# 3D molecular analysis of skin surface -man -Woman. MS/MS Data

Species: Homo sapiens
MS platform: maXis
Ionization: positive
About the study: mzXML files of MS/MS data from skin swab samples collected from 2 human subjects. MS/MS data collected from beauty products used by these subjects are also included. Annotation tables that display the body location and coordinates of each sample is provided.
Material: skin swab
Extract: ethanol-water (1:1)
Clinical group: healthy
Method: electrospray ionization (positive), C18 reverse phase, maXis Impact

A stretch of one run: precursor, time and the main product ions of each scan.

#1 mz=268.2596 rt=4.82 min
123.1291;806,
151.1511;666,
176.0188;683,
181.8210;999,
191.1216;631,
193.2014;561,
195.1229;929,
204.0025;614,
217.1979;824,
219.0199;789,
226.8785;579,
229.2164;561,
244.9694;508,
247.1324;946,
247.9465;789,
249.1511;543

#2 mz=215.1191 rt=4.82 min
97.9501;361,
105.0598;468,
109.1100;414,
120.0921;351,
125.0976;414,
130.9989;351,
167.9400;500,
171.0956;330,
172.0966;999,
174.0048;351,
176.0451;383,
189.0118;542,
192.9991;330,
198.0972;383,
201.1391;351,
213.1367;489,
213.1929;372

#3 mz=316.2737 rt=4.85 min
98.0663;126,
197.1887;244,
199.0168;126,
214.2167;142,
243.0513;139,
248.2440;265,
250.2530;238,
251.2566;112,
254.0241;112,
257.1801;134,
260.2352;142,
278.2458;137,
280.2630;999,
281.2733;225,
282.2487;112,
287.1913;112,
293.8866;131,
298.2731;118,
298.3071;121,
299.2728;112,
300.2694;131,
314.1711;115

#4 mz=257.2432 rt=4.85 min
113.0969;599,
135.1211;549,
136.1431;616,
149.0471;699,
160.0713;533,
164.0126;866,
181.2123;732,
193.1155;999,
195.0699;549,
195.1005;866,
195.2173;616,
212.9923;716,
219.2171;732,
228.1299;932,
255.1553;666

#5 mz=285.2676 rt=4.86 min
137.1037;924,
159.1412;848,
174.9642;660,
210.9499;811,
219.0698;622,
228.0998;547,
236.8924;566,
238.0608;622,
240.2302;547,
241.2336;622,
243.2281;792,
246.9915;585,
247.1635;377,
263.0175;999,
268.1184;170,
283.1521;660

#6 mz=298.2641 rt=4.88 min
115.0351;199,
115.0585;346,
123.1157;261,
141.0695;295,
145.1232;216,
177.1106;227,
191.1846;272,
194.9615;193,
229.0264;290,
239.0996;187,
239.2627;329,
240.2518;204,
251.2667;255,
254.1700;131,
256.2586;153,
257.2486;999,
258.2086;295,
260.2334;182,
260.7440;131,
263.2705;238,
264.2161;210,
280.2592;670

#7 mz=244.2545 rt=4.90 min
107.0105;434,
109.0684;651,
132.0692;550,
132.1035;608,
144.9927;594,
148.0480;738,
155.1452;521,
156.1382;246,
156.1929;159,
162.9619;550,
164.1146;854,
171.1268;999,
179.2222;897,
193.0630;695,
201.0855;333,
204.9699;695,
212.0815;999,
213.9402;434,
215.0010;246,
228.9632;391,
242.1401;623,
242.2330;449

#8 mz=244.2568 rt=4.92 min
101.9525;781,
120.0835;599,
132.0121;654,
135.0079;872,
143.1072;708,
169.1104;999,
185.0822;981,
217.0044;708,
225.1196;436,
227.1064;654

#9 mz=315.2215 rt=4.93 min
185.9875;374,
190.0448;244,
197.1602;390,
204.8988;349,
219.0907;455,
222.9988;227,
225.0270;301,
227.9348;422,
229.9280;292,
231.9722;333,
257.1229;301,
262.2471;317,
276.1974;325,
278.2549;333,
279.2583;406,
279.7307;317,
280.2640;999,
295.1984;690,
298.2731;560,
305.0227;49,
308.6758;179,
313.1353;414

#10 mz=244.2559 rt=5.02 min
93.1040;566,
108.9770;866,
109.1037;999,
120.0659;832,
126.9292;682,
170.0639;849,
173.1319;566,
210.9557;100,
220.7726;649,
227.2532;566,
233.8397;749

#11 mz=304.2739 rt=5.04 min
103.0787;212,
145.9659;255,
149.1347;202,
153.9504;181,
174.1545;207,
207.0978;218,
208.2018;85,
211.9396;186,
217.1216;239,
238.2544;250,
239.2290;229,
245.1126;186,
256.2620;314,
263.0080;186,
263.0306;298,
263.1242;319,
268.2613;829,
269.2668;255,
285.2893;287,
286.2690;999,
287.2852;292,
302.0999;117

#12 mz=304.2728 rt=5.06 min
109.1100;316,
115.0373;322,
123.0871;284,
172.0993;297,
188.2003;303,
198.8036;271,
215.0769;335,
217.1950;290,
237.1469;374,
239.0045;277,
239.9468;355,
243.9861;329,
245.0005;419,
245.1407;303,
250.2643;432,
256.9888;380,
260.2433;290,
264.1194;342,
268.2645;812,
285.2759;348,
286.2784;999,
287.2881;516

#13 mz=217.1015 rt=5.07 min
110.8525;732,
128.9843;803,
131.0058;750,
135.0033;606,
139.1407;571,
170.0250;535,
174.9906;357,
177.0075;589,
206.1054;999

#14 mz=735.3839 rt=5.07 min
125.9649;724,
144.9388;550,
221.1395;999,
223.1057;767,
243.1694;550,
253.1055;521,
303.7208;550,
463.8193;652,
521.3458;507,
533.2996;652,
563.3422;840,
568.9434;507,
576.2860;550,
591.2914;753,
603.8806;637,
608.9916;782,
622.1688;637,
653.8065;710,
697.2823;579,
732.3240;521,
733.3729;565,
733.7464;507

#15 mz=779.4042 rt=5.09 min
108.0960;527,
174.9960;540,
203.0771;662,
209.0786;608,
223.1296;540,
228.1151;554,
228.2654;635,
271.0134;554,
322.8973;648,
341.3065;527,
352.7943;688,
359.0260;527,
362.9391;527,
439.1960;729,
554.9620;702,
573.3091;581,
651.3971;999,
677.9708;554,
689.3915;608,
730.9786;567,
765.2166;810,
777.0418;540

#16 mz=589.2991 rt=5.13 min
102.1011;460,
135.0841;412,
155.1104;404,
189.1075;404,
213.0446;412,
213.1492;436,
227.1229;452,
245.1428;436,
382.0593;484,
383.2023;682,
397.2187;531,
401.2198;682,
402.2152;389,
403.4275;412,
409.2156;373,
415.2312;436,
416.2269;579,
431.1837;420,
535.2769;365,
553.3000;999,
554.3052;380,
571.3009;666

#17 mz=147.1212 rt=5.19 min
91.0893;588,
103.9613;366,
105.9557;500,
118.0704;622,
120.1116;577,
123.9694;610,
128.9525;455,
128.9909;411,
130.0089;322,
130.9714;200,
131.0648;400,
131.9655;999,
132.0709;610,
133.9647;477,
138.1260;344,
142.1226;599

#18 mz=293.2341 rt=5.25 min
102.0970;162,
137.1594;134,
142.1265;342,
149.0979;176,
160.1335;999,
161.1364;204,
189.1154;153,
196.0296;79,
205.9992;176,
206.9857;171,
231.1389;125,
235.0610;185,
235.1098;190,
239.1362;180,
252.0107;180,
267.0406;130,
271.0945;130,
273.2225;254,
274.2193;162,
276.1239;134,
277.2268;204,
291.2008;259

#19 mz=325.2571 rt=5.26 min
98.9845;346,
108.0895;255,
125.0973;210,
142.0756;285,
161.1403;45,
209.1915;315,
227.2018;225,
233.0670;323,
235.9833;330,
257.1477;195,
257.9653;173,
263.1245;383,
265.2518;330,
266.9593;165,
267.2650;300,
268.2711;240,
278.1015;315,
285.2836;999,
286.2776;428,
309.1751;360,
323.1789;270,
323.2326;338

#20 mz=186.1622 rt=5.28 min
97.0872;870,
114.0914;387,
127.0927;596,
127.1241;886,
128.1075;789,
134.8920;322,
138.0510;660,
141.1332;596,
142.1254;371,
143.1140;419,
143.9603;548,
143.9961;628,
148.9376;564,
152.0009;500,
156.1503;999,
170.0843;757,
171.0901;210

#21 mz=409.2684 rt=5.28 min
133.0862;530,
139.0746;530,
166.0753;560,
167.0281;621,
175.0060;621,
252.2539;892,
268.2744;454,
299.2354;530,
313.7651;454,
339.2243;999,
341.2271;590,
342.8697;590,
351.2700;666,
352.0760;741,
352.2777;802,
354.4285;439,
361.9872;848,
371.1843;575,
374.2884;711,
394.3142;711,
406.1453;409,
407.2288;605

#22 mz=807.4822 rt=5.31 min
126.0577;210,
183.0919;160,
271.0846;157,
274.0182;157,
295.0675;135,
304.3479;130,
306.0304;127,
316.8638;132,
319.3091;119,
325.1708;144,
392.2462;116,
393.2202;141,
393.3082;999,
394.3072;270,
395.3193;146,
407.1925;144,
437.1919;240,
438.1859;119,
499.1983;152,
719.2841;127,
720.1222;121,
786.1964;144

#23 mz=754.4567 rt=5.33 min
126.1097;199,
132.1169;188,
134.9266;199,
175.0428;240,
189.1373;169,
199.1062;161,
222.1520;195,
249.1473;203,
258.8608;203,
337.2552;180,
341.2025;188,
373.2650;173,
405.4397;184,
408.1809;180,
437.1926;999,
438.1962;372,
482.2542;203,
509.5799;184,
669.2662;188,
696.7708;165,
699.4417;158,
729.6104;161

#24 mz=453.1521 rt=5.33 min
209.0520;771,
239.1823;859,
281.1427;841,
287.0356;806,
290.1354;648,
308.0458;771,
318.8150;648,
338.0963;771,
341.2025;613,
341.2282;718,
344.0571;648,
388.9270;736,
393.3071;631,
394.1560;911,
394.1955;806,
396.7003;824,
413.2582;999,
413.2986;771,
421.2617;859,
435.3082;648,
437.2784;648,
451.2321;806

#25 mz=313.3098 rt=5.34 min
105.0718;307,
135.0029;346,
139.1168;323,
155.1225;401,
226.1052;393,
232.2534;338,
240.1033;543,
240.9921;323,
245.9756;315,
251.0795;220,
268.2619;999,
269.2683;598,
272.1209;212,
275.1988;425,
276.1304;480,
278.7289;401,
279.2242;220,
289.9219;283,
294.2716;307,
295.2145;268,
295.2385;315,
311.0883;212

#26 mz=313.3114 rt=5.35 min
81.9962;381,
97.0677;463,
113.1455;494,
137.9600;247,
142.9404;505,
149.0154;381,
204.9127;463,
221.0386;319,
239.0441;463,
254.1541;402,
263.0948;422,
268.2653;999,
269.2697;391,
271.1046;237,
271.2161;319,
277.1748;649,
279.7469;299,
294.2870;505,
295.2252;288,
311.1609;402,
311.1906;319,
311.2362;814

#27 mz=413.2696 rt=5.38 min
119.0883;999,
172.0625;593,
181.0569;609,
191.1131;762,
195.7709;491,
196.8387;339,
207.1406;542,
237.0854;474,
249.0755;779,
272.1312;593,
291.9623;525,
293.8695;745,
293.9309;525,
367.1511;254,
384.7126;559,
393.3156;406,
405.9855;559,
409.0384;406,
411.1460;627,
411.1944;881,
411.2711;508,
411.3479;694

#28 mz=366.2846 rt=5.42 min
118.0273;635,
136.0410;799,
148.0940;654,
171.9765;690,
207.1035;672,
219.0905;744,
249.1416;817,
259.8773;872,
263.0047;527,
275.1961;835,
282.1285;999,
287.9979;690,
305.1720;454,
323.3370;617,
325.2218;508,
334.0078;926,
347.2210;545,
362.9388;327,
364.1567;690

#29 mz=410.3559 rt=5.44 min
103.9410;599,
133.9855;782,
153.0898;766,
202.1817;616,
233.9096;866,
238.2266;833,
241.1069;849,
274.1077;732,
277.1371;682,
289.1843;466,
298.9605;566,
308.3049;866,
308.8957;533,
327.2092;666,
338.3494;749,
341.2289;616,
353.1902;616,
376.3206;566,
387.2068;516,
408.1013;483,
408.2018;799,
408.2581;999

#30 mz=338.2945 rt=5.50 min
105.0313;220,
127.1176;529,
132.9878;455,
135.0009;588,
137.9391;500,
167.8009;426,
210.2223;705,
215.1644;602,
232.0024;529,
238.9767;220,
261.2875;397,
274.1277;735,
277.2201;720,
278.9423;999,
295.1606;926,
308.9449;367,
333.9825;206,
335.2164;455,
336.2263;455,
336.7264;647

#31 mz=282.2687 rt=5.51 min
128.1157;714,
131.0878;603,
179.1398;856,
181.1964;634,
185.1553;555,
199.1040;999,
209.1890;761,
209.9887;634,
221.0507;761,
224.0549;222,
234.9671;745,
241.0206;412,
241.2184;587,
252.2641;825,
259.1786;222

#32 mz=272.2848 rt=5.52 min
124.0782;730,
135.1675;576,
140.1071;538,
140.9468;788,
142.8859;115,
164.0026;883,
193.0023;826,
211.0686;538,
236.8681;826,
250.8407;519,
257.2505;288,
270.3136;999

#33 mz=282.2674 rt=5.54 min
97.1032;812,
98.9828;895,
125.1333;770,
127.1132;354,
133.0866;832,
207.0866;958,
207.1410;645,
240.2460;978,
243.2968;125,
252.2642;479,
259.0634;978,
260.0477;999,
263.1535;770,
265.2527;812,
267.0706;687,
280.2036;853,
280.2669;812

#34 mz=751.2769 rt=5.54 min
86.9074;289,
149.0498;281,
185.1391;296,
333.1686;326,
337.1081;562,
338.1032;333,
352.9701;274,
353.1346;311,
363.7395;296,
369.1907;289,
371.0704;333,
384.3075;281,
432.9547;311,
437.1935;999,
438.1909;377,
438.2056;296,
481.7578;289,
527.3563;340,
540.1782;318,
676.0035;385,
686.0832;340,
732.4753;348

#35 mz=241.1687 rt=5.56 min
109.1039;581,
139.1126;509,
144.0801;636,
175.0302;654,
183.0602;672,
197.1071;709,
197.9826;545,
199.1266;999,
209.1045;654,
211.1178;581,
221.0329;854,
221.1899;818,
239.2385;890

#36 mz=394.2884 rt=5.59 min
110.0775;999,
136.9292;579,
137.0968;825,
209.9629;637,
224.1414;753,
224.8141;521,
227.0555;637,
273.0647;521,
279.2217;594,
295.2224;507,
299.0916;492,
311.1279;478,
311.1771;550,
318.9191;550,
325.2401;608,
328.0993;478,
333.1417;579,
335.9676;680,
337.2052;695,
361.2276;521,
378.2421;565,
383.3172;550

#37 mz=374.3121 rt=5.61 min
123.9297;105,
145.1041;99,
146.9774;92,
159.1639;83,
182.2184;85,
206.7944;83,
223.8405;155,
239.9375;134,
255.2327;999,
255.2627;107,
256.2374;427,
257.2440;116,
265.2492;81,
270.2767;99,
313.1236;101,
327.7893;81,
331.6845;81,
341.1814;88,
356.7183;88,
365.9324;85,
372.3055;221,
372.4207;110

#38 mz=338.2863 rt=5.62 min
91.0591;672,
113.8729;600,
127.1311;872,
135.0079;672,
149.0545;763,
179.1424;636,
196.9897;636,
212.2236;854,
221.1069;726,
261.0850;618,
261.1911;600,
268.1675;490,
277.2069;799,
285.8677;708,
293.1266;690,
299.1667;799,
301.6747;999,
305.1095;963,
314.8136;563,
317.1694;600,
334.8850;399,
336.2118;854

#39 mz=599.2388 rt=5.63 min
124.0825;637,
142.9387;689,
177.1081;620,
198.8934;827,
209.0295;620,
228.9482;999,
270.0706;689,
279.8037;913,
312.1278;723,
335.1472;809,
337.2671;689,
392.1881;861,
408.3026;895,
423.1272;672,
425.2625;654,
439.3208;689,
461.1915;637,
481.2683;672,
513.0820;706,
581.3654;689,
583.3774;844,
597.2908;827

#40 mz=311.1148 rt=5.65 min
92.0300;654,
93.0406;71,
105.0741;511,
142.9369;999,
149.0107;273,
177.0101;535,
177.0710;452,
185.0929;606,
227.0553;475,
245.1094;392,
252.7509;475,
253.1465;547,
253.8435;475,
254.0274;440,
277.2201;452,
291.1878;357,
292.1495;559,
292.2788;369,
295.1947;583,
296.2957;416,
309.1951;428

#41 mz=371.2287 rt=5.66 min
109.1058;450,
110.0723;374,
153.0702;593,
172.1096;374,
181.2070;384,
183.1219;461,
188.1101;483,
189.1076;505,
202.0291;450,
242.1804;374,
253.0452;428,
268.2652;428,
277.0229;604,
282.9882;351,
284.9297;384,
307.2194;351,
311.1327;802,
366.1835;384,
369.0374;395,
369.1367;999,
369.2170;395,
369.2606;659

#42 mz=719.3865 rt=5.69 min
177.1266;924,
183.1112;886,
219.1171;773,
227.1273;830,
317.2332;830,
369.2325;811,
375.2138;961,
382.1141;943,
463.7164;886,
486.7933;999,
512.0775;830,
514.2592;773,
542.3120;735,
562.9501;848,
578.7247;811,
584.0795;754,
600.2087;924,
631.4750;848,
688.7853;867,
693.9915;811,
701.0391;961,
715.4274;830

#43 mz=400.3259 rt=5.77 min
129.1494;447,
130.0941;447,
143.0121;423,
157.9713;458,
228.8040;71,
281.2487;999,
282.0286;411,
283.2497;517,
311.1246;353,
313.9212;658,
314.9551;411,
316.9252;670,
357.1421;494,
358.1482;494,
358.7209;71,
363.2161;306,
381.2669;400,
382.1378;529,
398.2292;282

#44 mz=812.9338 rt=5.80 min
155.1058;766,
177.1057;799,
259.0860;766,
266.1480;699,
296.2320;649,
302.2905;766,
312.0133;949,
395.2249;782,
420.2878;682,
440.3438;882,
476.2487;682,
514.3049;916,
526.1143;666,
620.3392;766,
632.2461;816,
666.3326;732,
695.9175;999,
721.4980;716,
730.0379;732,
747.7036;699,
810.4769;816,
810.9585;782

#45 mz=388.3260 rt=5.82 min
143.1025;768,
149.0264;999,
174.0339;480,
223.8287;941,
225.8547;115,
226.9476;634,
269.2495;711,
270.2548;711,
308.9801;864,
313.1636;653,
313.2023;730,
325.9475;941,
329.1383;711,
368.7129;941,
370.9248;288,
373.4316;442,
386.3426;672

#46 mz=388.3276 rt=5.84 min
137.1364;306,
224.9105;414,
247.1825;306,
266.9371;306,
269.2474;999,
270.2450;324,
294.1291;396,
299.1397;450,
315.0714;405,
319.9183;423,
325.6707;342,
345.1256;306,
347.6848;495,
349.1780;387,
359.2220;369,
359.2484;468,
369.1942;324,
375.3526;333,
385.1698;351,
385.2362;405,
385.2948;405,
386.0745;351

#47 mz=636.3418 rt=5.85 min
102.0731;781,
109.0664;765,
221.1128;796,
227.2023;828,
255.2309;640,
314.9937;843,
346.2170;812,
358.1743;656,
447.2392;858,
458.3456;796,
514.2818;749,
566.4494;687,
615.3576;734,
616.0143;671,
632.6508;671,
632.7859;703,
633.3066;734,
633.3704;703,
633.4067;999,
633.8735;718,
634.2584;749,
634.4288;749

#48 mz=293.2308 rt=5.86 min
96.0921;314,
127.0997;199,
139.1149;251,
142.1266;282,
160.0840;251,
160.1369;999,
161.0624;141,
161.1437;340,
161.2114;99,
162.1450;256,
235.0494;188,
273.0678;293,
273.2130;602,
275.1962;319,
276.1676;235,
291.2015;262

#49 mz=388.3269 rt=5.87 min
163.9516;221,
167.1494;168,
194.0015;125,
199.1544;250,
200.8542;211,
207.0320;154,
230.7372;144,
250.0565;159,
266.0665;130,
269.2047;221,
269.2491;999,
270.2501;408,
271.2590;250,
294.0267;101,
297.0199;182,
314.1607;322,
325.9760;135,
333.3137;130,
339.6503;279,
361.1858;82,
378.1103;154,
386.2757;130

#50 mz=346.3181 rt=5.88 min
132.8845;425,
170.0717;516,
189.1213;358,
210.1358;283,
218.9963;241,
255.2373;300,
256.0040;458,
273.9267;408,
276.2833;350,
289.1511;325,
302.9374;341,
308.2946;316,
310.3069;341,
320.1568;291,
327.1986;425,
328.2361;325,
328.3174;999,
329.1777;266,
329.3221;383,
331.1411;283,
344.1244;375,
344.3533;250

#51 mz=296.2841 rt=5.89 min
91.8964;279,
97.0659;217,
103.0383;335,
152.1558;203,
160.1318;300,
161.1330;370,
166.9847;140,
212.0265;433,
224.0429;230,
233.1555;286,
240.1810;223,
257.1546;300,
257.2494;999,
271.2688;342,
278.2149;286,
287.1543;98,
294.2473;461

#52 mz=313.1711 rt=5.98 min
92.0033;784,
117.0501;184,
117.0738;569,
137.1154;738,
149.0618;707,
185.0307;461,
213.2016;92,
217.2008;615,
221.0359;400,
252.0365;553,
252.2134;599,
255.1038;999,
255.1356;692,
268.0991;799,
268.1707;538,
270.0706;476,
287.2050;630,
293.2050;569,
298.3206;722,
311.1649;784

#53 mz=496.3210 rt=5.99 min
128.0639;779,
166.0578;643,
191.0170;626,
207.0062;643,
227.9828;643,
234.0315;762,
285.1246;643,
327.2095;796,
332.2574;593,
377.1745;677,
378.3464;779,
383.2040;626,
409.1515;609,
427.1935;881,
428.1235;593,
434.7242;660,
441.0786;728,
443.1329;745,
453.0898;779,
457.1876;796,
460.3672;999,
478.3262;660

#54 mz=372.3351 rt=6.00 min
129.0950;378,
130.0486;204,
157.1244;378,
182.1646;228,
232.1874;252,
246.0637;362,
253.2133;999,
269.0350;181,
269.2080;503,
269.2831;315,
270.2963;456,
292.0816;338,
301.7023;417,
333.1757;252,
335.1601;315,
336.3367;480,
352.1292;197,
353.2615;181,
355.0660;252,
355.1490;212,
370.2962;267,
370.3333;338

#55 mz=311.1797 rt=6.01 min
75.8718;543,
143.0059;666,
147.0810;876,
157.1543;561,
167.0207;105,
169.1956;736,
190.1296;876,
204.8616;683,
223.1293;526,
231.1302;105,
252.1596;999,
261.2488;894,
271.0950;754,
272.8803;561,
293.2082;824,
295.2049;473,
309.1512;824,
309.2386;456

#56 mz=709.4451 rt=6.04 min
123.0208;999,
135.0818;951,
159.0985;644,
195.0727;773,
213.1172;838,
221.1541;612,
227.2051;822,
286.8474;644,
289.1775;741,
336.8357;806,
355.1487;838,
361.1666;725,
391.1993;644,
406.1860;822,
442.2450;709,
449.1556;629,
513.3071;677,
562.2133;709,
585.3830;886,
680.4540;629,
707.2870;644,
707.3468;741

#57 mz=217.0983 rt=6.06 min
84.9357;659,
98.9788;699,
134.0592;659,
156.9573;799,
172.0757;699,
173.1004;719,
174.0311;719,
176.1375;240,
177.0083;999,
182.0142;759,
187.1316;559,
188.0255;739,
192.9967;799,
208.9806;779

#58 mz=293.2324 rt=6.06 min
99.0481;190,
99.0699;227,
142.1233;209,
143.1261;117,
143.9009;124,
144.0776;165,
148.9767;128,
158.1237;146,
160.1351;999,
161.1377;183,
178.9107;198,
182.0571;146,
198.9691;154,
218.0403;161,
221.1601;150,
241.0081;143,
253.1085;121,
259.1753;117,
267.8709;168,
273.2157;110,
274.2166;124,
291.1878;95

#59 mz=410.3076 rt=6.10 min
132.1024;907,
165.0233;597,
171.8720;494,
197.1207;597,
198.0858;448,
280.9597;391,
283.0884;368,
289.1504;632,
291.0551;425,
295.1945;540,
295.2458;379,
312.1426;609,
321.2326;459,
322.0356;517,
335.1614;391,
365.2167;632,
367.2121;414,
371.1604;999,
386.1932;482,
387.8452;528,
389.2730;402,
402.1773;482

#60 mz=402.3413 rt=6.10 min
96.0939;179,
125.1397;289,
180.1397;346,
180.1797;271,
181.1988;266,
197.0984;231,
273.0609;191,
280.0832;214,
283.2625;999,
284.3017;266,
285.2621;219,
294.1970;185,
297.2993;196,
302.9579;254,
329.8456;185,
359.1424;237,
360.8036;243,
367.2197;283,
370.7286;214,
383.1919;271,
383.2503;260,
400.3387;179

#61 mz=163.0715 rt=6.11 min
82.9413;395,
117.1425;310,
146.0872;782,
161.1078;999

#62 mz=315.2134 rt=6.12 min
105.0679;825,
112.9573;222,
128.0255;460,
159.1361;999,
160.0511;650,
167.0129;492,
248.0213;587,
254.0272;492,
254.1160;508,
259.7905;967,
267.8088;301,
283.2793;635,
295.1911;603,
300.1727;904,
312.3607;270,
312.9592;666

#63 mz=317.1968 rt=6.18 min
111.8961;96,
190.9648;92,
195.0006;100,
206.1254;92,
257.1784;129,
279.0155;129,
282.8176;111,
315.1031;125,
315.1314;37,
315.2246;999,
315.2762;236
